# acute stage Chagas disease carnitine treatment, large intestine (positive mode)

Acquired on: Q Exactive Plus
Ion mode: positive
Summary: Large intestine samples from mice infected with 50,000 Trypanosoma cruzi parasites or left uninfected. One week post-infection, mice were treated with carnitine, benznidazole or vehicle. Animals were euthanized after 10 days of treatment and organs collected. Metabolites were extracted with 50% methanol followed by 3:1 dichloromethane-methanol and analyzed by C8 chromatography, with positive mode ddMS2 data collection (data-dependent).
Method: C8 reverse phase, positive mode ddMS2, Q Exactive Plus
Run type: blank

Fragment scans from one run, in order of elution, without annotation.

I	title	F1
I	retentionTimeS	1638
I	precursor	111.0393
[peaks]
57.935=1
69.994=1
70.066=1
77.999=3
78.999=13
83.061=2
87.004=6
88.005=100
90.008=1
97.010=22
98.962=1
99.014=2
100.014=1
//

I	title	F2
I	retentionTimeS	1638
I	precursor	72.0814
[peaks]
53.039=2
55.019=2
55.055=42
56.050=2
57.058=12
70.066=2
72.081=100
//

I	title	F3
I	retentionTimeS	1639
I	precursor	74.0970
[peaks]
56.050=41
57.034=17
57.045=4
57.070=1
69.891=1
70.066=1
74.097=100
//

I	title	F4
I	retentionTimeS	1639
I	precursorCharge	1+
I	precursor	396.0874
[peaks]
62.982=22
64.978=2
104.008=14
104.992=37
112.063=1
124.100=1
132.987=11
144.039=11
156.004=1
172.035=10
198.012=2
198.050=3
214.989=1
216.024=40
256.018=2
268.079=2
286.088=2
290.061=3
314.085=1
336.066=100
396.086=53
//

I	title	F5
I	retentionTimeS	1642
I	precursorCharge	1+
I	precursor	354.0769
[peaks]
53.014=1
62.982=14
64.978=2
72.081=6
84.051=1
88.998=1
104.008=8
104.992=24
132.987=86
144.039=2
146.019=11
150.891=1
172.034=6
172.048=1
198.017=1
206.040=2
216.024=16
226.048=1
226.067=8
231.143=2
244.078=34
309.276=1
336.065=25
354.076=100
//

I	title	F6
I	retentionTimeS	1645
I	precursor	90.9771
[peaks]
52.963=1
65.039=10
71.069=7
71.079=2
72.081=1
73.085=100
//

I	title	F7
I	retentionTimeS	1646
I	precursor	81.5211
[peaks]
53.039=22
54.035=100
56.965=12
63.080=13
65.039=13
67.042=52
73.047=13
79.054=73
//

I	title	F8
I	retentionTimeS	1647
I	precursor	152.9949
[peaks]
55.055=2
67.055=3
69.070=2
70.066=2
70.942=74
79.055=4
83.050=13
88.953=17
89.002=9
93.070=4
95.049=2
96.064=2
97.065=3
98.008=2
107.086=2
110.035=4
110.071=2
111.055=2
111.080=2
111.968=100
112.018=4
112.087=3
113.964=2
117.960=3
125.082=2
129.979=17
135.091=2
152.995=12
//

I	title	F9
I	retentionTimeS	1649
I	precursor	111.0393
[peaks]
57.935=1
70.066=1
77.999=3
78.999=14
83.061=2
87.004=7
88.005=100
97.010=20
98.962=2
99.013=2
100.015=2
//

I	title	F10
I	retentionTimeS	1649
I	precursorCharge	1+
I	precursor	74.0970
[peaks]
56.050=45
57.034=17
57.045=4
57.071=1
70.066=1
74.097=100
//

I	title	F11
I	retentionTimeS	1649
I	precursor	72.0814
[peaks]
53.039=2
55.019=2
55.055=40
56.050=2
57.058=12
70.066=2
72.081=100
//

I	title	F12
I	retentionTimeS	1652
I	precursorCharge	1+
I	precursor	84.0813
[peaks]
55.055=2
56.050=23
67.055=2
82.065=1
84.081=100
//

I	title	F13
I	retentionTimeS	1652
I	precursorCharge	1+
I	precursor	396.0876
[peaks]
62.982=16
92.868=1
104.009=15
104.992=39
132.987=9
144.040=7
154.969=4
172.034=7
196.033=1
198.014=2
198.051=3
204.844=1
214.991=1
216.024=38
256.018=1
286.089=6
290.060=2
314.084=2
318.054=2
335.167=2
336.066=100
378.075=1
396.086=48
//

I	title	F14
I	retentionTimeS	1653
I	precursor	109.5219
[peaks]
69.045=2
72.938=4
77.002=2
77.999=56
86.007=2
87.004=100
90.948=3
96.010=4
//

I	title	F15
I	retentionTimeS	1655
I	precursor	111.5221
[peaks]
57.935=1
69.045=4
70.041=1
70.066=3
70.942=3
78.999=13
79.997=7
83.061=2
84.081=2
88.005=100
89.002=53
94.040=1
95.024=11
95.061=2
97.010=21
98.008=12
98.962=2
100.014=2
//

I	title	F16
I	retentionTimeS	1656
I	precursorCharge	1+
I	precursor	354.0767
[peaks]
55.055=1
56.050=1
62.982=14
64.978=2
72.081=9
88.998=2
104.008=9
104.993=24
125.056=1
132.987=95
144.039=3
146.019=11
148.828=1
172.034=6
198.048=1
206.040=2
216.024=15
226.068=8
231.143=2
244.078=41
300.138=1
318.054=1
336.066=26
339.132=1
354.076=100
//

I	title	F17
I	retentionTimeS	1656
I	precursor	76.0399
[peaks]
56.050=2
58.029=13
58.066=100
59.037=60
71.614=1
76.040=82
//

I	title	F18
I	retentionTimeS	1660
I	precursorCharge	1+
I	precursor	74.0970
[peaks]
56.050=43
57.034=17
57.045=4
57.071=1
70.066=1
74.097=100
//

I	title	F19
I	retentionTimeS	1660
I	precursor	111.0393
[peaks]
57.935=1
69.994=1
70.066=1
77.999=2
78.999=16
83.061=2
87.004=5
88.005=100
97.010=21
98.962=2
99.013=2
100.015=2
//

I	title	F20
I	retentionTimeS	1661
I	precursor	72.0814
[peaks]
53.039=2
55.018=2
55.055=37
56.050=3
57.058=11
70.066=2
72.081=100
//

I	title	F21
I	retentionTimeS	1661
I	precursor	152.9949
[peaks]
55.055=3
67.055=2
69.070=3
70.066=2
70.942=74
79.055=4
79.997=2
83.050=14
88.953=21
89.002=9
93.070=5
95.049=3
95.061=2
96.064=2
97.065=4
107.086=2
110.035=4
110.071=3
111.080=2
111.968=100
112.018=6
112.087=5
113.964=2
117.959=2
125.082=3
125.107=2
129.979=16
152.995=13
//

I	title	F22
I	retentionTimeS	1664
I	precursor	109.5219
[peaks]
68.994=2
72.938=3
77.001=1
77.999=53
86.007=3
87.004=100
90.948=3
96.010=4
//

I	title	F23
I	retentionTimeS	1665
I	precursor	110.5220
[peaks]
55.935=1
68.994=3
69.045=2
72.938=5
77.999=56
78.999=11
83.061=2
87.004=100
88.005=63
90.009=2
90.948=4
96.009=4
97.010=12
98.962=1
99.014=4
108.959=2
//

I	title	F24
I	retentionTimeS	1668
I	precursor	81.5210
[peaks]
53.039=26
54.035=88
56.965=14
65.039=19
67.042=58
69.042=12
76.910=16
79.055=100
//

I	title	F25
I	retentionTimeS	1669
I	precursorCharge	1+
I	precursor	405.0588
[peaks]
64.978=29
69.034=5
82.065=5
127.979=7
131.974=7
132.958=14
155.974=14
157.990=4
169.989=4
173.985=100
183.969=4
185.984=4
197.001=7
197.985=23
200.951=11
215.995=78
225.979=6
227.994=5
234.006=26
239.995=6
257.022=5
258.004=7
276.016=68
286.001=4
317.042=6
346.021=22
364.032=6
382.040=9
//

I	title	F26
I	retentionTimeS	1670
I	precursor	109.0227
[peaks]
65.993=2
67.055=5
67.996=1
68.050=1
70.942=3
74.998=5
77.002=53
77.999=1
81.070=3
82.065=8
86.007=100
87.004=2
88.953=3
89.008=6
92.050=3
95.012=4
98.014=11
106.963=1
109.023=9
//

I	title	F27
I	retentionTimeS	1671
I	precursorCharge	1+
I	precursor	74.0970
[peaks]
56.050=44
57.034=18
57.045=4
57.071=1
70.066=1
74.097=100
//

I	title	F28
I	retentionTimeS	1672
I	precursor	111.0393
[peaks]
57.935=1
69.994=1
70.066=2
77.999=3
78.999=16
83.061=3
87.004=5
88.005=100
90.008=1
97.010=21
98.962=1
99.014=2
100.014=2
//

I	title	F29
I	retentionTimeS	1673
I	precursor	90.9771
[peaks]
56.055=1
65.039=12
71.069=8
72.081=2
73.085=100
//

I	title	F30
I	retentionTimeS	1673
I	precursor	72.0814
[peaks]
53.039=2
55.019=2
55.055=39
56.050=3
57.058=12
70.066=2
72.081=100
//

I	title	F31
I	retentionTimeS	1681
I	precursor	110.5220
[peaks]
55.935=1
57.935=1
68.994=2
69.045=2
72.938=6
77.999=52
78.999=10
83.061=2
87.004=100
88.005=66
90.009=2
90.948=3
96.010=4
97.010=13
99.014=3
108.959=2
//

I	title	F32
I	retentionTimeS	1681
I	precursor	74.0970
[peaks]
56.050=44
57.034=18
57.045=5
57.071=1
70.066=1
74.097=100
//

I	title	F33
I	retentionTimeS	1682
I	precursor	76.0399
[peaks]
56.050=2
58.029=16
58.066=97
58.996=1
59.037=77
59.074=1
71.779=2
76.040=100
//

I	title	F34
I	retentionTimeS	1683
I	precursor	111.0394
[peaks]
57.935=2
77.999=3
78.999=14
83.061=2
87.004=5
88.005=100
90.008=1
97.010=21
98.962=1
99.013=1
100.014=1
//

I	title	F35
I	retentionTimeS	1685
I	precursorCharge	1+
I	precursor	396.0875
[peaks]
62.982=19
64.978=2
104.009=12
104.992=42
132.987=12
144.039=9
146.019=2
154.969=2
156.002=1
158.019=2
172.035=9
196.035=1
198.015=1
198.050=2
216.024=32
256.015=2
268.079=2
286.089=7
314.083=2
336.066=100
396.087=50
//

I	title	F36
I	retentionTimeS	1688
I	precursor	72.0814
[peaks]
53.039=2
55.018=2
55.055=38
56.050=3
57.058=11
70.066=1
72.081=100
//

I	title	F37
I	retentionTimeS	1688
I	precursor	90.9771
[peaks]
65.039=9
71.069=6
73.085=100
79.909=1
80.883=1
//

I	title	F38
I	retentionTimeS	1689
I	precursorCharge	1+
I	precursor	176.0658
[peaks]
56.965=7
58.066=8
62.925=5
64.978=7
70.066=5
72.081=13
72.938=8
86.061=8
107.049=7
107.967=9
113.964=9
119.074=7
130.066=6
130.098=6
132.037=7
135.045=11
148.086=8
152.975=6
158.096=7
176.066=100
//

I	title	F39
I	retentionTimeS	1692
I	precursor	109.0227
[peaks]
65.993=4
67.055=7
67.935=1
67.996=1
70.942=4
71.941=2
74.998=6
77.002=54
77.999=2
81.070=3
82.066=9
86.007=100
87.004=1
88.953=3
89.008=8
95.012=4
98.014=10
109.022=8
//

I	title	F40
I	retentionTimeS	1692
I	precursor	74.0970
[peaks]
56.050=43
57.034=18
57.045=4
57.071=1
70.066=1
74.097=100
//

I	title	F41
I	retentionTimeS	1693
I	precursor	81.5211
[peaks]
53.039=14
54.035=100
56.965=25
63.026=11
67.042=29
75.961=14
79.055=89
//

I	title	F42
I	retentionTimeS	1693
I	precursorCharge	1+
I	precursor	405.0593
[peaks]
64.978=31
69.034=5
72.937=5
93.972=3
131.974=9
132.958=16
155.974=27
173.984=100
197.001=6
197.984=26
200.952=18
215.995=71
224.001=4
225.978=6
227.995=9
234.006=30
239.996=5
258.005=6
276.016=72
286.000=7
317.042=7
346.021=22
364.033=7
382.044=7
405.055=4
//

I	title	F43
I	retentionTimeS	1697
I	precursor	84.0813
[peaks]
55.055=2
56.050=22
57.053=1
67.055=2
84.081=100
//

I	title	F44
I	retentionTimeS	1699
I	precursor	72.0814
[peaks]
53.039=2
55.019=2
55.055=44
56.050=3
57.058=12
70.066=1
72.081=100
//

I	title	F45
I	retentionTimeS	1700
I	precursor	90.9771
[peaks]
65.039=11
70.880=3
71.069=7
73.040=2
73.085=100
//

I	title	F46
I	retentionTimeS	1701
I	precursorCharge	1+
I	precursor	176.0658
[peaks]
58.066=8
62.982=10
64.978=11
70.065=9
71.050=11
72.081=10
80.107=5
86.060=13
105.070=9
107.049=7
107.967=15
113.964=15
115.075=12
130.098=9
132.036=12
132.081=7
134.071=10
135.044=11
135.066=7
148.076=6
148.096=8
149.082=7
176.066=100
//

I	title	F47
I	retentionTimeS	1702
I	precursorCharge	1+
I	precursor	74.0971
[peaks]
56.050=42
57.034=17
57.045=4
57.071=1
70.066=1
74.097=100
//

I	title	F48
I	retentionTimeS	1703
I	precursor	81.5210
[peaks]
53.039=43
54.035=100
56.965=21
65.039=13
67.042=43
79.018=11
79.055=78
//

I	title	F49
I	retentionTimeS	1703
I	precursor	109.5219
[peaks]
55.935=1
68.994=1
69.045=2
72.938=4
77.999=54
86.007=3
87.004=100
90.948=3
96.009=5
//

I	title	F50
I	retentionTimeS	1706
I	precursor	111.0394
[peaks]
57.935=1
70.066=2
77.999=2
78.999=15
83.061=2
87.004=6
88.005=100
97.010=21
98.962=1
99.013=2
100.014=2
//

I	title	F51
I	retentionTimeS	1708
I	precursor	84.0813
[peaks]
55.055=1
56.050=22
67.055=2
69.058=1
84.081=100
//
